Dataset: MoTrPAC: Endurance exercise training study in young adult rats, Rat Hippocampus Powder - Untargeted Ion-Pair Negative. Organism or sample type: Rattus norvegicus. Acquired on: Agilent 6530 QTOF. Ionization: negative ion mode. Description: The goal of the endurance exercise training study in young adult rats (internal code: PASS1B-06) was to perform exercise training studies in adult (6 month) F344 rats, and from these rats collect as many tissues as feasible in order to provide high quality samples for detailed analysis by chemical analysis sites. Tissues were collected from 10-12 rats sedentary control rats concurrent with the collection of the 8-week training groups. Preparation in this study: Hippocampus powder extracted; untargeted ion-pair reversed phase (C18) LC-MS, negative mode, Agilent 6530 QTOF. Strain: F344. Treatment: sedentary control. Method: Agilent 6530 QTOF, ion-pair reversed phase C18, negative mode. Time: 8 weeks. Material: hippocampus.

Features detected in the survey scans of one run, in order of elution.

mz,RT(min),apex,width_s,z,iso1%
1061.019,14.30,1.5e3,13,-,-
1111.020,14.30,1.5e3,5,-,-
542.302,14.30,1.4e3,6,-,-
1180.046,14.30,1.4e3,20,-,-
1046.027,14.30,1.4e3,43,-,-
1048.035,14.30,1.4e3,17,-,-
1013.008,14.30,1.4e3,9,-,-
1096.053,14.30,1.3e3,10,-,-
1029.017,14.30,1.3e3,11,-,-
1025.018,14.30,1.3e3,32,1,97
930.025,14.30,1.3e3,4,-,-
1076.053,14.30,1.2e3,8,-,-
1059.036,14.30,1.2e3,9,-,-
959.017,14.30,1.2e3,6,1,90
1066.037,14.30,1.2e3,15,-,-
986.022,14.30,1.2e3,9,-,-
988.031,14.30,1.1e3,12,-,-
950.035,14.30,1.0e3,8,-,-
969.017,14.30,9.7e2,4,-,-
1106.024,14.31,1.8e3,8,-,-
1101.021,14.31,1.5e3,6,-,-
1008.020,14.31,1.4e3,8,-,-
1049.015,14.31,1.3e3,6,-,-
1022.035,14.31,1.2e3,16,-,-
570.315,14.31,1.2e3,10,-,-
989.011,14.31,1.1e3,8,-,-
775.015,14.33,2.4e3,8,-,-
1197.050,14.33,1.7e3,9,-,-
1114.058,14.33,1.5e3,8,-,-
972.037,14.33,9.0e2,18,-,-
1190.060,14.35,2.0e3,6,-,-
1129.043,14.35,1.8e3,13,1,78
1171.050,14.35,1.7e3,9,-,-
1167.047,14.35,1.6e3,12,-,-
485.279,14.35,1.4e3,5,-,-
1117.039,14.35,1.4e3,8,-,-
1078.049,14.35,1.4e3,24,-,-
1105.032,14.35,1.3e3,13,-,-
1002.034,14.35,1.3e3,10,-,-
1140.055,14.35,1.3e3,5,1,105
1067.025,14.35,1.3e3,14,-,-
998.032,14.35,1.0e3,25,-,-
981.020,14.36,4.3e3,5,-,-
775.471,14.36,3.9e3,5,1,53
517.107,14.36,3.6e3,5,-,-
758.563,14.36,3.5e3,5,-,-
722.470,14.36,3.3e3,5,1,45
720.264,14.36,3.2e3,5,-,-
725.239,14.36,2.4e3,6,1,38
596.137,14.36,2.3e3,5,-,-
1040.040,14.36,2.2e3,5,-,-
948.589,14.36,2.2e3,4,-,-
690.474,14.36,2.0e3,4,-,-
1063.032,14.36,1.8e3,9,-,-
1010.044,14.36,1.3e3,9,-,-
1057.042,14.36,1.2e3,5,-,-
1047.025,14.36,1.2e3,15,-,-
569.355,14.36,1.2e3,6,-,-
749.424,14.36,1.1e3,5,-,-
681.112,14.36,9.4e2,4,-,-
1096.352,14.38,3.4e3,5,1,59
365.073,14.38,3.4e3,5,-,-
953.563,14.38,2.9e3,4,1,66
567.314,14.38,2.9e3,5,-,-
593.159,14.38,2.4e3,5,-,-
766.518,14.38,2.1e3,5,-,-
467.286,14.38,2.1e3,5,-,-
708.454,14.38,2.1e3,5,-,-
599.110,14.38,1.8e3,5,-,-
607.264,14.38,1.8e3,5,-,-
1033.566,14.38,1.7e3,5,-,-
1091.031,14.38,1.7e3,21,-,-
750.416,14.38,1.6e3,5,-,-
1011.757,14.38,1.6e3,5,1,85
626.395,14.38,1.3e3,5,-,-
1088.053,14.38,1.2e3,5,-,-
407.264,14.38,1.1e3,11,-,-
598.305,14.40,3.4e3,6,-,-
873.427,14.40,2.7e3,4,-,-
580.350,14.40,1.6e3,9,-,-
1072.052,14.40,1.4e3,5,-,-
1188.149,14.40,1.1e3,6,-,-
437.103,14.40,1.1e3,5,-,-
1052.042,14.41,1.5e3,9,-,-
1173.038,14.41,1.3e3,8,1,98
505.294,14.41,9.9e2,10,-,-
1041.034,14.43,1.8e3,7,-,-
1148.053,14.43,1.6e3,9,-,-
1152.034,14.43,1.6e3,21,-,-
955.977,14.43,1.5e3,6,-,-
1145.020,14.43,1.5e3,24,-,-
1121.015,14.43,1.4e3,13,-,-
1049.028,14.43,1.2e3,6,-,-
562.350,14.45,3.6e3,5,-,-
628.344,14.45,3.5e3,7,1,45
540.292,14.45,3.0e3,7,1,24
690.023,14.45,1.9e3,4,-,-
1098.025,14.45,1.9e3,14,-,-
1162.043,14.45,1.9e3,13,-,-
499.275,14.45,1.8e3,6,-,-
299.147,14.45,1.8e3,4,-,-
1112.030,14.45,1.8e3,12,-,-
467.099,14.45,1.8e3,4,-,-
1138.029,14.45,1.7e3,30,-,-
1110.027,14.45,1.6e3,7,-,-
755.237,14.45,1.6e3,5,-,-
1028.028,14.45,1.5e3,19,-,-
1012.018,14.45,1.4e3,21,1,75
1133.025,14.45,1.4e3,15,-,-
1150.041,14.45,1.4e3,6,-,-
1083.015,14.45,1.3e3,17,-,-
1137.018,14.45,1.2e3,13,-,-
1016.013,14.45,1.2e3,6,1,93
1161.016,14.45,1.2e3,22,-,-
1063.016,14.45,1.2e3,6,-,-
1119.026,14.45,1.1e3,15,-,-
619.276,14.45,1.0e3,5,-,-
977.006,14.45,1.0e3,11,-,-
584.318,14.46,3.6e3,6,-,-
484.269,14.46,3.4e3,13,-,-
503.372,14.46,3.0e3,8,1,33
801.969,14.46,2.7e3,4,-,-
672.369,14.46,2.3e3,9,-,-
1155.041,14.46,2.0e3,9,-,-
1128.046,14.46,1.8e3,13,-,-
1074.034,14.46,1.8e3,19,-,-
1030.025,14.46,1.8e3,16,1,62
1086.031,14.46,1.8e3,19,-,-
1088.022,14.46,1.7e3,9,-,-
1079.010,14.46,1.6e3,8,-,-
1143.021,14.46,1.6e3,4,-,-
1196.045,14.46,1.5e3,19,-,-
1078.031,14.46,1.5e3,21,-,-
1186.029,14.46,1.4e3,12,-,-
1024.017,14.46,1.4e3,19,-,-
1183.028,14.46,1.3e3,24,-,-
990.014,14.46,1.2e3,16,-,-
986.014,14.46,1.2e3,18,-,-
999.007,14.46,1.0e3,12,-,-
1093.021,14.46,9.9e2,21,-,-
1005.015,14.46,9.3e2,13,-,-
1040.023,14.48,3.2e3,15,-,-
475.308,14.48,2.6e3,6,-,-
1096.036,14.48,1.7e3,11,-,-
1070.031,14.48,1.7e3,19,-,-
1092.034,14.48,1.6e3,23,-,-
1184.037,14.48,1.6e3,22,-,-
1168.033,14.48,1.6e3,23,-,-
1197.024,14.48,1.6e3,20,-,-
1177.017,14.48,1.6e3,16,-,-
1101.035,14.48,1.6e3,22,1,96
1090.031,14.48,1.5e3,21,-,-
1056.021,14.48,1.5e3,20,1,66
1165.023,14.48,1.5e3,19,-,-
1195.022,14.48,1.4e3,7,-,-
1140.034,14.48,1.4e3,23,1,104
1076.019,14.48,1.3e3,11,-,-
1127.016,14.48,1.3e3,11,-,-
1006.017,14.48,1.2e3,7,1,70
976.024,14.48,1.1e3,19,-,-
997.001,14.48,1.1e3,8,-,-
970.010,14.48,1.1e3,17,-,-
960.022,14.48,1.1e3,15,-,-
546.266,14.48,1.1e3,6,-,-
1117.021,14.50,2.0e3,8,-,-
498.286,14.50,1.9e3,13,-,-
872.005,14.50,1.8e3,7,-,-
1124.029,14.50,1.7e3,19,-,-
1132.029,14.50,1.6e3,17,-,-
1084.007,14.50,1.6e3,8,-,-
1174.029,14.50,1.5e3,20,-,-
1066.022,14.50,1.4e3,5,1,85
716.397,14.50,1.3e3,13,-,-
1087.017,14.50,1.2e3,8,-,-
994.034,14.50,1.2e3,16,-,-
1105.003,14.50,9.5e2,7,-,-
1037.023,14.50,9.4e2,14,-,-
494.319,14.51,2.1e3,8,-,-
1194.036,14.51,1.9e3,12,-,-
1034.007,14.51,1.8e3,11,1,63
586.318,14.51,1.8e3,13,-,-
511.280,14.51,1.7e3,4,-,-
1189.023,14.51,1.7e3,10,1,92
1026.021,14.51,1.6e3,15,-,-
1091.014,14.51,1.5e3,11,-,-
1135.016,14.51,1.4e3,6,-,-
1108.017,14.51,1.4e3,12,-,-
1014.015,14.51,1.4e3,12,-,-
542.302,14.51,1.4e3,9,-,-
1044.021,14.51,1.4e3,19,-,-
1185.025,14.51,1.3e3,13,-,-
996.016,14.51,1.3e3,15,-,-
1048.020,14.51,1.3e3,16,1,95
1100.018,14.51,1.3e3,21,-,-
1187.011,14.51,1.2e3,7,-,-
1171.008,14.51,1.2e3,11,-,-
974.008,14.51,1.2e3,11,-,-
1071.014,14.51,1.2e3,10,1,106
939.003,14.51,9.5e2,10,-,-
1037.002,14.51,9.2e2,7,-,-
942.010,14.51,9.1e2,9,-,-
1126.022,14.53,1.9e3,16,-,-
205.156,14.53,1.9e3,5,-,-
468.276,14.53,1.8e3,13,-,-
1198.027,14.53,1.8e3,12,-,-
1180.030,14.53,1.6e3,21,-,-
1193.029,14.53,1.5e3,16,-,-
1038.020,14.53,1.5e3,20,-,-
966.006,14.53,1.4e3,4,1,80
1162.030,14.53,1.4e3,21,-,-
1002.004,14.53,1.4e3,7,1,94
1060.018,14.53,1.4e3,22,-,-
1156.017,14.53,1.4e3,14,-,-
571.321,14.53,1.4e3,10,-,-
1054.016,14.53,1.3e3,7,-,-
1041.016,14.53,1.3e3,13,-,-
1020.020,14.53,1.2e3,15,1,88
1069.018,14.53,1.2e3,13,-,-
1129.022,14.53,1.2e3,19,-,-
972.018,14.53,1.0e3,12,1,72
1131.020,14.53,1.0e3,19,-,-
709.268,14.53,9.1e2,7,-,-
574.301,14.55,2.1e3,16,-,-
1114.032,14.55,1.8e3,22,-,-
886.020,14.55,1.8e3,6,-,-
1158.023,14.55,1.7e3,15,1,71
555.303,14.55,1.7e3,8,-,-
1154.028,14.55,1.6e3,13,-,-
1064.021,14.55,1.6e3,13,-,-
1084.027,14.55,1.4e3,21,-,-
1045.010,14.55,1.4e3,11,-,-
1080.025,14.55,1.4e3,15,-,-
1050.033,14.55,1.3e3,14,-,-
946.020,14.55,1.1e3,8,-,-
1000.017,14.55,1.1e3,16,-,-
1075.021,14.55,1.0e3,15,-,-
1173.026,14.55,1.0e3,10,-,-
1019.015,14.55,9.9e2,9,-,-
685.265,14.55,9.8e2,9,-,-
1166.036,14.56,1.7e3,37,-,-
978.573,14.56,1.7e3,10,1,40
933.547,14.56,1.6e3,4,-,-
1142.028,14.56,1.5e3,11,-,-
1134.027,14.56,1.5e3,19,1,82
1144.026,14.56,1.4e3,24,-,-
545.270,14.56,1.2e3,7,-,-
1099.010,14.56,1.0e3,6,-,-
141.014,14.56,9.8e2,11,-,-
929.005,14.56,9.4e2,5,-,-
389.303,14.58,4.8e3,13,-,-
1021.601,14.58,4.3e3,10,1,58
477.300,14.58,1.5e3,12,-,-
493.329,14.58,1.5e3,11,-,-
469.279,14.58,1.4e3,18,-,-
1032.014,14.58,1.4e3,25,-,-
1139.026,14.58,1.2e3,19,-,-
964.013,14.58,1.0e3,16,-,-
1028.029,14.58,1.0e3,13,-,-
633.269,14.58,9.6e2,11,-,-
848.478,14.60,1.9e3,6,-,-
1132.047,14.60,1.3e3,8,-,-
1100.033,14.60,1.3e3,14,-,-
672.379,14.60,1.2e3,9,-,-
1016.029,14.60,1.0e3,6,-,-
977.574,14.61,3.5e3,8,-,-
936.525,14.61,3.1e3,8,1,50
544.271,14.61,3.1e3,12,-,-
892.507,14.61,2.2e3,9,1,58
489.357,14.61,2.0e3,14,-,-
1159.657,14.61,1.7e3,10,-,-
1106.029,14.61,1.5e3,20,-,-
1194.048,14.61,1.5e3,10,-,-
1184.023,14.61,1.4e3,13,-,-
1146.033,14.61,1.4e3,14,-,-
760.421,14.61,1.3e3,12,-,-
667.615,14.61,1.3e3,9,-,-
889.532,14.61,1.2e3,5,-,-
1098.039,14.61,1.2e3,15,-,-
521.322,14.61,1.2e3,13,-,-
845.497,14.61,1.0e3,9,-,-
546.275,14.61,9.5e2,8,-,-
227.200,14.63,4.6e3,8,-,-
645.318,14.63,3.4e3,9,-,-
646.325,14.63,2.7e3,11,1,41
518.268,14.63,2.4e3,7,-,-
390.285,14.63,2.2e3,6,-,-
279.161,14.63,2.1e3,5,-,-
478.149,14.63,1.9e3,8,-,-
760.431,14.63,1.7e3,6,-,-
498.298,14.63,1.7e3,8,-,-
505.341,14.63,1.6e3,13,-,-
1120.021,14.63,1.6e3,7,-,-
1126.657,14.63,1.5e3,7,-,-
822.597,14.63,1.5e3,7,-,-
1182.029,14.63,1.5e3,13,-,-
938.008,14.63,1.4e3,19,-,-
1172.041,14.63,1.3e3,15,-,-
602.329,14.63,9.7e2,8,-,-
811.586,14.63,9.5e2,10,-,-
1109.035,14.63,9.2e2,8,-,-
868.554,14.63,9.2e2,6,-,-
494.330,14.65,2.8e3,30,-,-
632.274,14.65,2.4e3,9,-,-
900.048,14.65,2.1e3,5,-,-
390.305,14.65,2.1e3,17,-,-
1122.031,14.65,1.6e3,19,-,-
705.437,14.65,1.6e3,7,-,-
515.295,14.65,1.5e3,9,-,-
1078.017,14.65,1.4e3,11,-,-
374.161,14.65,1.3e3,9,-,-
132.923,14.65,1.3e3,7,-,-
837.517,14.65,1.2e3,5,-,-
430.315,14.65,1.2e3,7,-,-
978.014,14.65,1.1e3,19,-,-
1103.025,14.65,1.0e3,7,-,-
1187.056,14.65,1.0e3,7,-,-
397.149,14.66,3.9e3,8,-,-
353.200,14.66,3.3e3,5,-,-
1041.033,14.66,2.9e3,12,1,47
1062.025,14.66,2.2e3,15,1,34
143.991,14.66,2.1e3,20,-,-
940.012,14.66,1.8e3,18,-,-
468.284,14.66,1.5e3,16,-,-
398.147,14.66,1.4e3,8,-,-
1158.044,14.66,1.3e3,14,-,-
652.079,14.66,1.1e3,7,-,-
948.011,14.66,1.0e3,8,-,-
1018.025,14.66,9.3e2,10,-,-
572.311,14.68,4.9e3,21,-,-
501.343,14.68,4.3e3,4,-,-
953.444,14.68,4.3e3,9,-,-
736.054,14.68,3.8e3,8,1,30
586.326,14.68,3.1e3,18,-,-
130.944,14.68,3.0e3,24,-,-
821.031,14.68,3.0e3,8,-,-
506.204,14.68,2.8e3,8,-,-
815.281,14.68,2.5e3,8,-,-
906.010,14.68,2.4e3,10,1,51
445.181,14.68,2.3e3,3,-,-
302.167,14.68,2.2e3,6,-,-
475.175,14.68,2.1e3,5,-,-
990.994,14.68,2.0e3,8,-,-
902.424,14.68,2.0e3,8,-,-
281.173,14.68,1.9e3,5,-,-
880.444,14.68,1.9e3,7,1,64
985.234,14.68,1.9e3,6,-,-
497.312,14.68,1.7e3,30,-,-
366.151,14.68,1.4e3,6,-,-
749.470,14.68,1.4e3,4,-,-
551.323,14.68,1.3e3,16,-,-
825.553,14.68,1.2e3,6,-,-
848.488,14.68,1.1e3,8,-,-
588.319,14.68,1.1e3,14,-,-
529.467,14.68,1.1e3,6,-,-
826.784,14.68,1.0e3,6,-,-
1065.019,14.68,9.5e2,11,-,-
1070.207,14.68,9.1e2,5,-,-
284.148,14.70,2.7e3,4,-,-
363.180,14.70,2.0e3,6,-,-
421.328,14.70,1.8e3,4,-,-
727.591,14.70,1.8e3,56,-,-
725.289,14.70,1.6e3,6,-,-
597.305,14.70,1.1e3,6,-,-
661.417,14.70,1.1e3,4,-,-
1030.025,14.70,1.0e3,6,-,-
728.267,14.71,3.2e3,7,-,-
397.227,14.71,2.6e3,7,-,-
495.334,14.71,1.6e3,10,-,-
1123.402,14.71,1.4e3,6,1,90
1066.029,14.71,1.3e3,13,-,-
841.455,14.71,1.2e3,5,-,-
1108.037,14.71,1.2e3,15,-,-
732.619,14.71,1.1e3,24,-,-
813.243,14.71,9.4e2,5,-,-
1014.036,14.71,9.3e2,5,-,-
931.463,14.73,3.9e3,8,1,56
1044.175,14.73,3.3e3,6,-,-
1038.424,14.73,2.3e3,6,1,59
954.449,14.73,2.3e3,9,1,52
526.316,14.73,1.9e3,4,-,-
871.243,14.73,1.9e3,8,-,-
959.196,14.75,4.4e3,8,1,40
783.293,14.75,4.0e3,6,1,27
786.268,14.75,3.8e3,7,1,34
822.611,14.75,2.3e3,27,1,58
485.279,14.75,1.8e3,12,-,-
441.254,14.75,1.8e3,4,-,-
868.270,14.75,1.8e3,7,-,-
914.070,14.75,1.3e3,5,-,-
668.626,14.75,1.3e3,26,-,-
865.297,14.75,1.2e3,8,-,-
1052.029,14.75,1.2e3,14,-,-
587.330,14.75,1.2e3,24,-,-
528.472,14.75,1.1e3,10,-,-
590.249,14.76,4.7e3,7,1,37
1188.560,14.76,4.6e3,5,1,65
496.312,14.76,4.4e3,26,-,-
1179.704,14.76,2.6e3,7,1,60
1129.151,14.76,2.1e3,11,-,-
930.158,14.76,1.8e3,7,-,-
